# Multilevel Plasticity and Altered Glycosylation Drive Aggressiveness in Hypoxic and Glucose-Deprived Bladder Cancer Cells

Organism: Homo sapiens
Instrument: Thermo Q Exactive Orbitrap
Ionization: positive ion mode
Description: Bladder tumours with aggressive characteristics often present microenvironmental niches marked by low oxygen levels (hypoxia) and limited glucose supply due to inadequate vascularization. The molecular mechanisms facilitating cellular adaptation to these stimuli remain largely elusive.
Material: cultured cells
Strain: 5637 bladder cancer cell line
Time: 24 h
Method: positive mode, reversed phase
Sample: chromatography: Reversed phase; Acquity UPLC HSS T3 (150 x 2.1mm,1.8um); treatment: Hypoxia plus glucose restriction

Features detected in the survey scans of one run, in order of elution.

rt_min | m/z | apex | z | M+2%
15.60 | 126.0054 | 1.6e5 | - | -
15.60 | 130.4919 | 1.6e5 | - | -
15.60 | 269.9209 | 1.5e5 | - | -
15.60 | 171.9849 | 1.5e5 | - | -
15.60 | 83.5177 | 1.5e5 | - | -
15.60 | 417.8461 | 1.4e5 | - | -
15.60 | 132.5366 | 1.4e5 | - | -
15.60 | 327.8810 | 1.3e5 | - | -
15.60 | 121.0399 | 1.3e5 | - | -
15.60 | 116.0021 | 1.3e5 | - | -
15.60 | 139.0501 | 1.3e5 | - | -
15.60 | 116.0152 | 1.2e5 | - | -
15.60 | 94.5029 | 1.0e5 | - | -
15.60 | 127.9540 | 8.6e4 | - | -
15.60 | 173.9817 | 8.5e4 | - | -
15.60 | 82.0198 | 8.5e4 | - | -
15.60 | 200.9957 | 7.8e4 | - | -
15.62 | 166.9907 | 3.0e5 | - | -
15.62 | 196.0168 | 2.8e5 | - | -
15.62 | 149.9528 | 2.4e5 | - | -
15.62 | 117.9598 | 2.3e5 | - | -
15.62 | 173.9979 | 1.6e5 | - | -
15.62 | 105.9541 | 1.4e5 | - | -
15.62 | 194.9751 | 1.3e5 | - | -
15.62 | 146.1652 | 1.2e5 | - | -
15.62 | 258.8968 | 1.1e5 | - | -
15.62 | 124.9564 | 8.9e4 | - | -
15.62 | 284.9478 | 7.3e4 | - | -
15.64 | 104.0091 | 3.1e5 | - | -
15.64 | 207.9977 | 3.1e5 | - | -
15.64 | 121.9664 | 3.0e5 | - | -
15.64 | 232.9567 | 2.9e5 | - | -
15.64 | 233.9666 | 2.9e5 | - | -
15.64 | 180.0028 | 2.8e5 | - | -
15.64 | 103.9559 | 2.6e5 | - | -
15.64 | 260.9514 | 2.6e5 | - | -
15.64 | 168.9667 | 2.6e5 | - | -
15.64 | 136.5238 | 2.6e5 | - | -
15.64 | 221.9439 | 2.4e5 | - | -
15.64 | 209.9933 | 2.1e5 | - | -
15.64 | 327.9180 | 2.0e5 | - | -
15.64 | 110.5189 | 1.8e5 | - | -
15.64 | 197.0372 | 1.3e5 | - | -
15.64 | 181.9776 | 1.2e5 | - | -
15.64 | 298.9248 | 1.1e5 | - | -
15.64 | 137.0001 | 7.2e4 | - | -
15.66 | 150.5212 | 3.0e5 | - | -
15.66 | 235.9925 | 2.5e5 | - | -
15.66 | 99.0122 | 1.8e5 | - | -
15.66 | 223.9883 | 1.8e5 | - | -
15.66 | 218.9144 | 1.7e5 | - | -
15.66 | 154.9836 | 1.4e5 | - | -
15.66 | 123.9646 | 1.1e5 | - | -
15.66 | 126.9722 | 9.7e4 | - | -
15.66 | 330.8614 | 9.5e4 | - | -
15.66 | 362.8778 | 9.0e4 | - | -
15.68 | 224.9562 | 3.1e5 | - | -
15.68 | 218.9514 | 2.9e5 | - | -
15.68 | 249.9385 | 2.1e5 | - | -
15.68 | 300.9503 | 1.4e5 | - | -
15.68 | 187.9985 | 1.3e5 | - | -
15.68 | 143.0471 | 1.3e5 | - | -
15.68 | 110.0512 | 1.2e5 | - | -
15.68 | 217.9531 | 1.2e5 | - | -
15.68 | 263.9871 | 8.9e4 | - | -
15.68 | 347.9395 | 8.7e4 | - | -
15.68 | 256.9404 | 8.2e4 | - | -
15.70 | 307.9222 | 3.3e5 | - | -
15.70 | 162.9493 | 2.6e5 | - | -
15.70 | 161.0501 | 2.5e5 | - | -
15.70 | 155.9871 | 1.7e5 | - | -
15.70 | 279.9274 | 1.5e5 | - | -
15.70 | 136.0171 | 1.5e5 | - | -
15.70 | 245.0027 | 1.4e5 | - | -
15.70 | 281.9531 | 1.4e5 | - | -
15.70 | 156.0106 | 1.4e5 | - | -
15.70 | 224.0116 | 1.2e5 | - | -
15.70 | 101.9851 | 1.0e5 | - | -
15.70 | 158.0376 | 9.9e4 | - | -
15.70 | 127.0750 | 9.3e4 | - | -
15.70 | 71.9410 | 7.1e4 | - | -
15.72 | 83.0610 | 2.1e5 | - | -
15.72 | 331.8955 | 1.8e5 | - | -
15.72 | 165.9729 | 1.4e5 | - | -
15.72 | 90.0065 | 1.4e5 | - | -
15.72 | 174.0342 | 1.2e5 | - | -
15.72 | 240.0476 | 1.2e5 | - | -
15.72 | 216.9540 | 1.0e5 | - | -
15.72 | 163.9907 | 1.0e5 | - | -
15.72 | 260.9746 | 1.0e5 | - | -
15.72 | 217.9901 | 9.0e4 | - | -
15.72 | 182.9770 | 7.1e4 | - | -
15.74 | 190.9443 | 3.0e5 | - | -
15.74 | 195.9935 | 2.6e5 | - | -
15.74 | 297.9255 | 2.5e5 | - | -
15.74 | 113.1077 | 2.2e5 | - | -
15.74 | 186.4861 | 1.6e5 | - | -
15.74 | 174.9782 | 1.4e5 | - | -
15.74 | 325.9204 | 1.3e5 | - | -
15.74 | 347.8675 | 1.3e5 | - | -
